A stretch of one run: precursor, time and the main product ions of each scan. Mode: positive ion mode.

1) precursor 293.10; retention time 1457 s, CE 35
275.13:100 | 247.12:24 | 188.07:4 | 248.16:3 | 130.10:3 | 230.17:2 | 249.23:1 | 176.19:1 | 257.14:1 | 159.13:1 | 205.17:1

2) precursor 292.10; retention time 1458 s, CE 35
274.13:100 | 246.17:26 | 188.11:4 | 129.99:3 | 247.17:3 | 248.19:2 | 229.24:2 | 159.17:1 | 256.24:1 | 175.00:1 | 205.15:1

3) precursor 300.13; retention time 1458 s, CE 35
284.14:100 | 255.17:22 | 256.24:6 | 257.18:4 | 239.28:2 | 196.18:2 | 197.17:2 | 266.19:1 | 137.14:1 | 136.09:1

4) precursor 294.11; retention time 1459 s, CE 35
276.11:100 | 275.15:76 | 248.17:33 | 247.17:22 | 249.14:10 | 277.12:10 | 188.10:7 | 130.11:7 | 231.15:4 | 230.15:2 | 159.16:2 | 258.23:2 | 205.23:1 | 177.12:1 | 257.20:1 | 189.16:1 | 203.22:1 | 250.17:1

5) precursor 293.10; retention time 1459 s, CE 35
275.16:100 | 247.10:28 | 248.20:4 | 188.08:4 | 130.06:3 | 230.09:2 | 249.20:1 | 176.05:1 | 257.19:1 | 205.23:1 | 159.21:1

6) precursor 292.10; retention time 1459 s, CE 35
274.10:100 | 246.16:27 | 188.09:4 | 247.12:3 | 130.01:3 | 229.21:2 | 159.19:1 | 175.16:1 | 256.10:1 | 205.16:1 | 248.20:1

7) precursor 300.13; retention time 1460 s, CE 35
284.24:100 | 255.12:20 | 283.40:11 | 256.16:7 | 257.22:4 | 196.19:2 | 239.23:2 | 197.18:2 | 137.14:2 | 266.21:1

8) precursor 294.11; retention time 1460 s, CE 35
276.17:100 | 275.15:88 | 248.14:34 | 247.11:23 | 277.17:10 | 249.19:9 | 130.05:8 | 188.13:7 | 231.25:3 | 159.14:2 | 230.11:2 | 205.26:2 | 176.13:1 | 177.14:1 | 257.23:1

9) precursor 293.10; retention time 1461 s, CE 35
275.13:100 | 247.14:26 | 188.07:4 | 248.16:4 | 130.08:3 | 249.21:2 | 230.09:2 | 257.17:1 | 176.06:1 | 159.12:1

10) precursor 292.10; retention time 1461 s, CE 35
274.11:100 | 246.16:27 | 188.11:4 | 247.13:4 | 130.06:3 | 229.18:2 | 248.25:1 | 159.17:1 | 256.20:1 | 205.05:1 | 175.20:1

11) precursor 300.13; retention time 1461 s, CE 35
284.14:100 | 255.21:20 | 256.14:6 | 257.21:4 | 239.15:3 | 196.08:2 | 137.14:1 | 197.25:1 | 266.21:1

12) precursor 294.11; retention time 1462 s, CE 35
276.14:100 | 275.13:83 | 248.19:31 | 247.23:26 | 277.14:12 | 249.20:10 | 188.09:8 | 130.03:6 | 231.20:3 | 159.09:2 | 205.12:2 | 230.23:2 | 177.06:2 | 189.20:1 | 257.27:1

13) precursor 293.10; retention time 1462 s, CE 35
275.14:100 | 247.15:27 | 248.13:4 | 188.22:3 | 130.10:3 | 230.24:2 | 249.14:2 | 159.13:1 | 205.24:1

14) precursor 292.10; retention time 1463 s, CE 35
274.10:100 | 246.14:26 | 247.20:4 | 188.12:3 | 130.03:3 | 229.20:2 | 248.23:2 | 159.22:1 | 256.12:1

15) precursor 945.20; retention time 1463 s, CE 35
769.02:100 | 271.25:16 | 499.19:10 | 447.22:9 | 323.01:7 | 913.05:4 | 926.28:4 | 927.51:2 | 911.83:2 | 898.80:1 | 900.42:1 | 623.27:1 | 769.69:1 | 758.14:1 | 736.76:1

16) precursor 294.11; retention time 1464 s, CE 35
276.13:100 | 275.06:77 | 248.13:31 | 247.17:23 | 277.15:13 | 249.13:10 | 188.24:8 | 130.13:5 | 159.17:3 | 231.16:3 | 205.13:2 | 230.23:2 | 257.20:2 | 203.22:2 | 189.19:2 | 258.25:1 | 176.07:1 | 177.17:1 | 273.35:1 | 250.20:1

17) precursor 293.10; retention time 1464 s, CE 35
275.12:100 | 247.13:25 | 248.17:4 | 188.11:4 | 130.13:3 | 230.18:2 | 249.24:2 | 257.27:1 | 205.20:1 | 176.18:1 | 159.12:1

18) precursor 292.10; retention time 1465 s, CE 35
274.10:100 | 246.14:25 | 247.11:4 | 130.17:3 | 188.21:3 | 229.17:2 | 248.11:2 | 282.50:2 | 205.13:2 | 256.19:1 | 283.26:1 | 175.08:1 | 230.18:1 | 159.17:1

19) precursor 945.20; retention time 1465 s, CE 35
769.10:100 | 271.20:15 | 447.23:14 | 323.02:10 | 499.12:7 | 926.33:6 | 912.35:4 | 927.34:3 | 792.44:2 | 899.44:2 | 305.08:1 | 767.53:1 | 870.82:1 | 908.38:1 | 666.05:1 | 764.52:1 | 911.39:1

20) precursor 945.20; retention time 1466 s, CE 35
769.07:100 | 271.18:12 | 323.12:9 | 447.17:9 | 499.24:8 | 770.11:3 | 926.70:3 | 925.41:2 | 623.27:2 | 911.33:1

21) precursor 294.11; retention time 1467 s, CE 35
276.15:100 | 248.13:25 | 249.13:8 | 188.10:3 | 130.05:3 | 231.16:2 | 284.88:2 | 205.10:1 | 230.52:1 | 177.08:1 | 154.14:1 | 203.26:1 | 279.32:1

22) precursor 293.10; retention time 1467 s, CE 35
275.13:100 | 247.16:26 | 248.16:4 | 130.06:3 | 188.20:3 | 283.63:3 | 257.15:3 | 284.40:2 | 230.26:2 | 159.15:2 | 249.15:2 | 154.09:1 | 235.22:1 | 153.13:1 | 175.90:1 | 231.25:1 | 205.07:1 | 187.56:1 | 250.37:1 | 272.20:1

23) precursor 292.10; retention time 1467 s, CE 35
274.15:100 | 246.14:26 | 282.88:11 | 247.18:6 | 229.07:4 | 130.09:3 | 188.13:3 | 277.20:2 | 263.23:2 | 275.02:2 | 264.32:2 | 248.45:2 | 154.05:1 | 159.01:1 | 250.18:1 | 230.18:1 | 178.96:1 | 262.06:1 | 236.12:1 | 180.04:1 | 151.21:1

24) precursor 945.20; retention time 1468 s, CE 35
770.16:100 | 769.29:25 | 271.12:23 | 900.15:18 | 927.94:17 | 323.10:15 | 272.19:11 | 927.30:11 | 901.77:10 | 930.52:9 | 585.27:7 | 767.74:7 | 768.57:7 | 766.43:7 | 777.25:7 | 500.03:6 | 914.49:6 | 447.53:6 | 778.31:6 | 730.43:6 | 840.06:6 | 913.39:6 | 498.98:5 | 733.57:5 | 712.00:5 | 324.24:5 | 641.65:5 | 898.52:4 | 883.47:4 | 723.44:4 | 472.71:4 | 836.22:4 | 787.91:4 | 779.37:4 | 807.23:4 | 320.25:4

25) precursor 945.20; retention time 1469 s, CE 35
769.09:100 | 271.12:12 | 447.21:10 | 323.22:10 | 499.21:8 | 768.45:6 | 925.35:4 | 770.03:4 | 926.28:2 | 898.54:2 | 927.32:2 | 763.76:1 | 899.45:1

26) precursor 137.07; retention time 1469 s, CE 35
90.00:100 | 119.99:6 | 95.08:6 | 119.01:4 | 81.06:4 | 91.09:3 | 109.06:3 | 116.24:1

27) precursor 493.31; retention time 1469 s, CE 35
477.26:100 | 450.35:12 | 296.21:7 | 459.60:7 | 295.27:7 | 451.26:6 | 478.26:4 | 463.14:4 | 271.12:4 | 449.43:3 | 297.31:3 | 470.31:3 | 442.80:2 | 485.91:2 | 294.23:2 | 479.38:2 | 272.22:2 | 313.20:2 | 312.06:2 | 414.00:2 | 460.45:2 | 420.85:2 | 208.80:2 | 273.17:2 | 437.53:1 | 326.62:1 | 432.12:1 | 354.19:1 | 327.53:1 | 362.51:1 | 205.23:1 | 353.35:1 | 310.73:1 | 406.58:1 | 328.55:1 | 433.16:1

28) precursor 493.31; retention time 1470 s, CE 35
476.26:100 | 449.45:14 | 271.27:9 | 484.72:6 | 297.26:6 | 450.42:6 | 294.22:5 | 295.15:5 | 462.39:5 | 477.36:5 | 296.23:5 | 424.80:4 | 353.27:4 | 427.55:3 | 478.34:3 | 361.20:3 | 458.08:3 | 485.90:3 | 459.01:3 | 431.43:3 | 185.24:3 | 469.85:3 | 298.29:2 | 440.18:2 | 379.63:2 | 327.60:2 | 466.86:2 | 434.32:2 | 293.19:2 | 413.25:2 | 447.25:2 | 473.20:2 | 273.10:2 | 371.29:2 | 448.07:2 | 405.36:2

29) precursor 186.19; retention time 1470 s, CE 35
141.08:100 | 127.10:67 | 126.09:64 | 142.11:62 | 168.16:17 | 156.19:16 | 169.11:13 | 128.12:13 | 143.12:10 | 112.08:9 | 165.24:9 | 174.14:8 | 157.17:6 | 111.07:6 | 145.01:5 | 175.01:5 | 153.07:4 | 146.03:4 | 170.22:4 | 113.13:3 | 166.10:3 | 73.10:3 | 73.96:3 | 115.03:3 | 101.15:2 | 144.15:2 | 186.12:2 | 114.12:2 | 158.16:2 | 102.05:2 | 100.15:2 | 177.32:2 | 154.26:2 | 129.13:2 | 125.16:2 | 176.52:1

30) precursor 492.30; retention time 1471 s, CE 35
476.26:100 | 475.30:100 | 477.27:56 | 474.40:41 | 185.25:29 | 271.17:28 | 449.22:20 | 186.23:17 | 184.23:17 | 450.36:16 | 448.30:16 | 458.31:13 | 447.37:13 | 295.28:13 | 296.28:12 | 457.36:12 | 294.22:12 | 330.04:9 | 297.24:9 | 430.22:8 | 329.18:8 | 272.14:8 | 484.79:7 | 431.35:7 | 203.21:7 | 328.30:7 | 183.37:7 | 204.18:6 | 219.23:6 | 459.13:6 | 353.22:6 | 171.18:6 | 237.35:6 | 331.03:5 | 327.25:5 | 298.15:5

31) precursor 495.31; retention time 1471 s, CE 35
477.25:100 | 450.48:15 | 295.18:10 | 478.56:9 | 294.18:8 | 296.16:7 | 486.08:6 | 297.24:5 | 449.76:5 | 186.25:4 | 414.43:4 | 448.65:4 | 361.15:4 | 362.22:3 | 428.18:3 | 431.08:3 | 451.51:3 | 432.25:3 | 433.49:3 | 293.42:3 | 331.09:2 | 239.20:2 | 203.23:2 | 470.07:2 | 467.26:2 | 264.10:2 | 460.27:2 | 463.51:2 | 406.63:2 | 435.30:2 | 458.28:2 | 348.38:2 | 326.87:1 | 462.62:1 | 329.16:1 | 456.42:1

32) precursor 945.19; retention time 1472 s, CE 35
769.04:100 | 447.14:16 | 271.25:13 | 927.46:12 | 323.13:10 | 926.41:10 | 912.36:8 | 498.76:6 | 623.30:6 | 730.32:5 | 462.16:4 | 882.37:4 | 774.46:4 | 900.48:4 | 644.31:3 | 499.39:3 | 898.46:3 | 758.33:3 | 864.99:2 | 899.48:2 | 906.99:2 | 794.98:2 | 775.93:2 | 628.13:2 | 305.38:2 | 629.13:2 | 749.54:2 | 800.63:2 | 695.45:2 | 895.23:2 | 403.06:2 | 881.23:2 | 812.28:2 | 651.28:2 | 688.02:2 | 803.43:2

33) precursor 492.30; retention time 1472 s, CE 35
475.25:100 | 271.21:32 | 448.38:16 | 449.46:12 | 296.17:12 | 272.12:12 | 297.20:11 | 295.10:11 | 186.28:10 | 447.27:9 | 429.99:8 | 470.12:8 | 476.12:8 | 483.94:7 | 294.23:7 | 461.11:7 | 171.23:7 | 477.42:6 | 293.21:5 | 185.17:5 | 454.11:5 | 184.31:5 | 446.42:4 | 457.47:4 | 360.18:4 | 412.50:4 | 273.46:4 | 431.07:4 | 428.78:4 | 203.19:4 | 202.09:3 | 420.09:3 | 426.83:3 | 237.17:3 | 463.30:3 | 361.27:3

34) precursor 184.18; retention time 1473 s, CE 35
141.08:100 | 127.06:73 | 126.10:71 | 142.10:64 | 156.21:21 | 169.20:18 | 168.10:16 | 128.18:13 | 143.14:9 | 165.85:9 | 112.11:9 | 157.21:9 | 145.02:8 | 165.03:8 | 176.67:7 | 153.05:7 | 111.08:6 | 174.07:6 | 100.98:4 | 74.15:4 | 144.09:4 | 146.04:4 | 113.12:4 | 170.30:3 | 175.02:3 | 114.96:3 | 73.07:3 | 130.08:3 | 154.12:3 | 171.27:2 | 88.11:2 | 102.05:2 | 72.05:2 | 139.32:2 | 114.13:2 | 129.05:2

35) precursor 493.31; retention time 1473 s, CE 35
475.26:100 | 474.29:89 | 185.25:72 | 184.23:64 | 271.14:61 | 476.34:47 | 203.14:43 | 202.16:38 | 186.24:36 | 183.17:34 | 295.20:31 | 473.36:28 | 294.24:25 | 204.18:22 | 296.16:22 | 201.11:19 | 297.11:18 | 236.22:17 | 237.28:17 | 448.33:16 | 449.35:15 | 456.96:12 | 293.16:12 | 446.59:12 | 187.34:11 | 429.36:11 | 456.09:10 | 353.12:10 | 235.07:10 | 182.17:10 | 447.42:9 | 272.26:9 | 171.18:8 | 238.11:8 | 482.68:8 | 329.14:8

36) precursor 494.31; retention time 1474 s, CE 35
476.14:100 | 185.21:40 | 186.25:35 | 203.19:28 | 449.32:26 | 204.28:24 | 296.22:20 | 184.27:18 | 353.31:18 | 477.15:18 | 295.24:16 | 297.23:15 | 294.17:14 | 430.51:14 | 187.31:13 | 293.23:13 | 477.82:12 | 450.42:12 | 485.12:11 | 431.33:11 | 361.21:11 | 271.14:10 | 478.51:9 | 458.42:8 | 448.40:6 | 205.27:6 | 462.32:6 | 183.38:5 | 440.38:5 | 141.18:5 | 371.35:5 | 403.16:5 | 272.15:5 | 171.13:4 | 202.18:4 | 317.15:4

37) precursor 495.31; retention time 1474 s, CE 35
477.28:100 | 295.12:47 | 296.22:42 | 186.19:34 | 187.28:34 | 450.27:31 | 204.21:31 | 294.09:29 | 297.22:24 | 205.27:23 | 185.29:21 | 203.17:20 | 478.42:17 | 476.42:17 | 293.19:14 | 451.34:13 | 292.26:9 | 298.25:9 | 361.33:8 | 432.07:7 | 362.25:7 | 271.22:6 | 449.21:6 | 431.34:5 | 206.17:5 | 430.55:5 | 427.91:5 | 432.70:4 | 327.25:4 | 353.98:4 | 479.47:4 | 462.76:4 | 436.40:4 | 308.37:4 | 352.70:4 | 486.01:4

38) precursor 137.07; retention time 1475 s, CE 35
90.00:100 | 94.96:7 | 120.00:7 | 81.07:4 | 109.12:4 | 119.10:4 | 91.09:3 | 116.23:2 | 125.37:1

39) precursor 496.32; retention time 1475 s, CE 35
296.21:100 | 295.16:88 | 478.15:79 | 294.17:53 | 297.16:38 | 451.38:32 | 187.24:31 | 186.18:24 | 293.16:23 | 205.23:19 | 479.40:16 | 298.26:12 | 204.27:11 | 188.24:11 | 362.13:8 | 452.40:8 | 206.16:8 | 292.08:7 | 432.30:6 | 450.49:5 | 250.04:5 | 460.69:4 | 440.13:4 | 481.06:4 | 486.99:4 | 203.59:4 | 449.64:3 | 480.34:3 | 355.49:3 | 464.24:3 | 432.97:3 | 321.60:3 | 251.10:3 | 430.91:3 | 472.91:3 | 463.04:3

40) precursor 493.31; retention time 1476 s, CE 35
186.23:100 | 185.28:84 | 204.16:54 | 187.23:49 | 203.27:47 | 295.18:36 | 205.18:32 | 296.19:31 | 294.17:29 | 297.16:21 | 184.21:19 | 202.29:17 | 476.35:15 | 293.17:14 | 477.28:12 | 478.30:10 | 188.24:8 | 451.33:7 | 141.16:7 | 450.31:6 | 298.17:6 | 142.15:6 | 449.30:6 | 292.21:4 | 206.24:4 | 430.92:4 | 459.48:4 | 353.19:4 | 475.64:4 | 143.17:3 | 458.36:3 | 271.23:3 | 183.48:3 | 433.43:3 | 140.26:3 | 157.29:2

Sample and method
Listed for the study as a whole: Medicago truncatula, blank sample
Mass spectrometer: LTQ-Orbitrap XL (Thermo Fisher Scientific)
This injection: cultivar: Jemalong A17; organism: Medicago truncatula; tissue: shoot; treatment: 13C-labeled
Project: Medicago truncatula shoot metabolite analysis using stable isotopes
